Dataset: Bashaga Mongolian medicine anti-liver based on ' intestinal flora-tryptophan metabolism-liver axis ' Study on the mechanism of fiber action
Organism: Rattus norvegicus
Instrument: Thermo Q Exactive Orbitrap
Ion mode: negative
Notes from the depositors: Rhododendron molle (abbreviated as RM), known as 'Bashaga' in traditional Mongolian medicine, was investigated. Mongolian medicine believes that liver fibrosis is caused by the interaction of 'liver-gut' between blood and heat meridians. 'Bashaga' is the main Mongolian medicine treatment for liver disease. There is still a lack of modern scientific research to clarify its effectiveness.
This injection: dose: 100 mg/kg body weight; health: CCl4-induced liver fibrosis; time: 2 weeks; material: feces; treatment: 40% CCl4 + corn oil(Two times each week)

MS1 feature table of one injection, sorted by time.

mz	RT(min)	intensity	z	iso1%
333.2069	6.44	2.1e5	-	-
185.8647	6.44	2.1e5	-	-
139.8715	6.44	2.0e5	-	-
578.1815	6.44	1.9e5	-	-
197.8889	6.44	1.6e5	-	-
603.1873	6.44	1.5e5	-	-
489.1944	6.44	1.4e5	-	-
191.9453	6.44	1.4e5	-	-
671.3489	6.44	1.4e5	-	-
427.2096	6.44	1.3e5	-	-
550.1110	6.44	1.2e5	-	-
543.3352	6.44	1.2e5	-	-
552.1077	6.44	1.0e5	-	-
158.8456	6.44	9.4e4	-	-
537.3791	6.44	9.2e4	1	45
343.2850	6.44	9.1e4	-	-
543.2996	6.44	8.3e4	-	-
486.2940	6.44	7.9e4	-	-
279.7966	6.44	7.5e4	-	-
208.9356	6.44	7.4e4	-	-
513.4019	6.44	7.3e4	-	-
136.9086	6.44	7.2e4	-	-
119.9456	6.44	7.1e4	-	-
465.2312	6.44	6.7e4	-	-
521.3114	6.44	6.5e4	-	-
470.3220	6.44	6.3e4	-	-
441.2855	6.44	6.1e4	-	-
542.3698	6.44	5.6e4	-	-
159.8857	6.44	5.0e4	-	-
179.8409	6.44	4.8e4	-	-
443.2801	6.44	4.8e4	-	-
586.3149	6.44	4.2e4	-	-
481.3167	6.44	4.1e4	-	-
453.3225	6.47	7.2e4	-	-
144.9421	6.47	6.5e4	-	-
469.2955	6.51	5.9e5	1	28
389.2003	6.51	3.2e5	1	21
373.2050	6.51	1.9e5	-	-
659.3180	6.51	1.5e5	-	-
339.2537	6.51	9.4e4	-	-
618.3043	6.51	7.4e4	-	-
184.9014	6.51	4.3e4	-	-
472.3469	6.51	3.6e4	-	-
388.3066	6.55	1.9e5	1	20
565.2832	6.55	1.7e5	-	-
501.2885	6.55	1.7e5	-	-
417.3008	6.55	1.6e5	-	-
283.1912	6.55	1.6e5	-	-
249.1128	6.55	1.2e5	-	-
441.3005	6.55	1.1e5	-	-
511.3634	6.55	9.2e4	-	-
543.2629	6.55	5.9e4	-	-
433.2592	6.58	3.6e5	1	34
319.1912	6.58	1.7e5	-	-
240.9015	6.58	1.4e5	-	-
287.1649	6.58	1.4e5	-	-
154.0624	6.58	1.4e5	-	-
363.2176	6.58	1.2e5	-	-
531.3315	6.58	1.2e5	-	-
361.2412	6.58	8.9e4	-	-
191.1068	6.58	7.6e4	-	-
667.3871	6.58	6.5e4	-	-
205.8390	6.58	5.1e4	-	-
308.1191	6.58	4.5e4	-	-
510.3513	6.58	4.5e4	-	-
112.9978	6.58	3.9e4	-	-
197.9094	6.58	3.5e4	-	-
504.3690	6.62	2.6e5	1	33
209.9482	6.62	1.7e5	-	-
255.8217	6.62	1.4e5	-	-
551.2683	6.62	1.3e5	-	-
533.1842	6.62	9.3e4	-	-
223.1697	6.62	7.4e4	-	-
447.2748	6.62	5.3e4	-	-
259.8160	6.62	5.1e4	-	-
249.8485	6.62	4.9e4	-	-
196.9056	6.62	3.9e4	-	-
158.9774	6.62	3.7e4	-	-
451.2684	6.62	3.3e4	-	-
417.2643	6.66	1.7e5	-	-
510.3255	6.66	1.6e5	-	-
383.1896	6.66	1.4e5	-	-
265.2171	6.66	1.4e5	-	-
235.9256	6.66	8.3e4	-	-
540.3613	6.66	7.9e4	-	-
419.2436	6.66	7.8e4	-	-
632.1520	6.66	6.8e4	-	-
435.3110	6.66	3.8e4	-	-
433.3317	6.69	6.1e5	1	29
483.3112	6.69	5.5e5	-	-
459.3113	6.69	3.7e5	1	32
620.1684	6.69	3.5e5	1	35
621.3999	6.69	3.4e5	-	-
618.1730	6.69	3.1e5	1	43
915.6700	6.69	2.8e5	1	72
604.2644	6.69	2.4e5	-	-
295.1548	6.69	1.6e5	-	-
162.0185	6.69	1.3e5	-	-
510.3070	6.69	1.3e5	-	-
359.2799	6.69	1.2e5	-	-
149.9933	6.69	1.2e5	-	-
850.6233	6.69	1.1e5	-	-
638.3902	6.69	9.3e4	-	-
640.4501	6.69	8.5e4	-	-
421.1896	6.69	6.8e4	-	-
593.2326	6.69	6.4e4	-	-
176.0343	6.69	5.5e4	-	-
576.2311	6.69	5.2e4	-	-
325.2018	6.69	4.8e4	-	-
714.4696	6.69	4.7e4	-	-
475.3431	6.73	3.9e5	1	34
623.3250	6.73	3.9e5	1	36
215.1644	6.73	3.4e5	-	-
637.2415	6.73	3.4e5	1	35
610.2230	6.73	2.9e5	1	35
194.0814	6.73	1.6e5	-	-
405.2309	6.73	1.5e5	-	-
593.3064	6.73	1.3e5	-	-
583.2030	6.73	8.9e4	-	-
331.1912	6.73	7.8e4	-	-
452.2649	6.73	6.4e4	-	-
672.2512	6.73	6.2e4	-	-
641.2375	6.73	6.1e4	-	-
506.1836	6.73	5.5e4	-	-
431.2796	6.73	5.4e4	-	-
199.8859	6.73	5.1e4	-	-
845.5913	6.73	4.3e4	-	-
407.1893	6.73	4.3e4	-	-
705.2277	6.73	4.2e4	-	-
403.2484	6.76	4.5e5	1	27
484.3017	6.76	3.9e5	-	-
425.2456	6.76	2.0e5	-	-
287.2225	6.76	1.8e5	-	-
309.2068	6.76	1.7e5	-	-
209.0448	6.76	1.3e5	-	-
506.2486	6.76	1.1e5	-	-
450.2624	6.76	1.1e5	-	-
350.2364	6.76	9.5e4	-	-
427.2424	6.76	8.5e4	-	-
389.2432	6.76	7.8e4	-	-
123.9007	6.76	7.7e4	-	-
538.1869	6.76	6.9e4	-	-
155.8645	6.76	5.0e4	-	-
424.2783	6.76	4.4e4	-	-
288.1217	6.76	3.7e4	-	-
557.2562	6.80	5.0e5	1	34
301.2380	6.80	4.6e5	-	-
383.3275	6.80	4.0e5	-	-
489.1940	6.80	2.6e5	1	33
937.6523	6.80	2.0e5	1	69
605.2639	6.80	1.6e5	-	-
478.3616	6.80	1.5e5	-	-
572.3191	6.80	1.4e5	-	-
779.5460	6.80	1.3e5	1	44
549.2882	6.80	9.4e4	-	-
622.2536	6.80	9.3e4	-	-
610.2956	6.80	9.2e4	-	-
869.5891	6.80	8.7e4	-	-
523.2395	6.80	7.9e4	-	-
532.1759	6.80	7.9e4	-	-
307.1912	6.80	7.8e4	-	-
469.3158	6.80	7.3e4	-	-
723.3796	6.80	6.9e4	-	-
587.2669	6.80	5.8e4	-	-
542.3092	6.84	4.3e5	1	36
917.6861	6.84	4.2e5	1	60
266.1031	6.84	4.0e5	-	-
457.3657	6.84	3.1e5	-	-
600.2388	6.84	2.4e5	1	37
582.1959	6.84	1.7e5	-	-
671.2493	6.84	1.6e5	-	-
587.2894	6.84	1.5e5	1	34
523.3276	6.84	1.4e5	-	-
405.1951	6.84	9.6e4	-	-
470.2990	6.84	8.7e4	-	-
158.8456	6.84	7.7e4	-	-
607.2582	6.84	6.2e4	-	-
594.3095	6.84	5.8e4	-	-
642.2339	6.84	5.5e4	-	-
128.0088	6.87	3.9e5	-	-
501.2889	6.87	3.6e5	1	29
387.2539	6.87	3.3e5	-	-
539.2991	6.87	2.8e5	-	-
425.2908	6.87	2.7e5	-	-
533.2574	6.87	2.0e5	-	-
449.2908	6.87	1.7e5	-	-
667.2525	6.87	1.2e5	1	39
529.3165	6.87	1.1e5	-	-
395.2104	6.87	1.1e5	-	-
640.2329	6.87	8.8e4	-	-
602.2534	6.87	7.5e4	-	-
617.2402	6.87	7.1e4	-	-
633.2721	6.87	6.2e4	-	-
565.3734	6.87	5.0e4	-	-
159.8856	6.87	4.8e4	-	-
455.2471	6.91	5.6e5	1	29
455.2801	6.91	3.6e5	1	33
620.2502	6.91	3.5e5	1	37
622.1861	6.91	2.8e5	1	41
508.2912	6.91	2.5e5	-	-
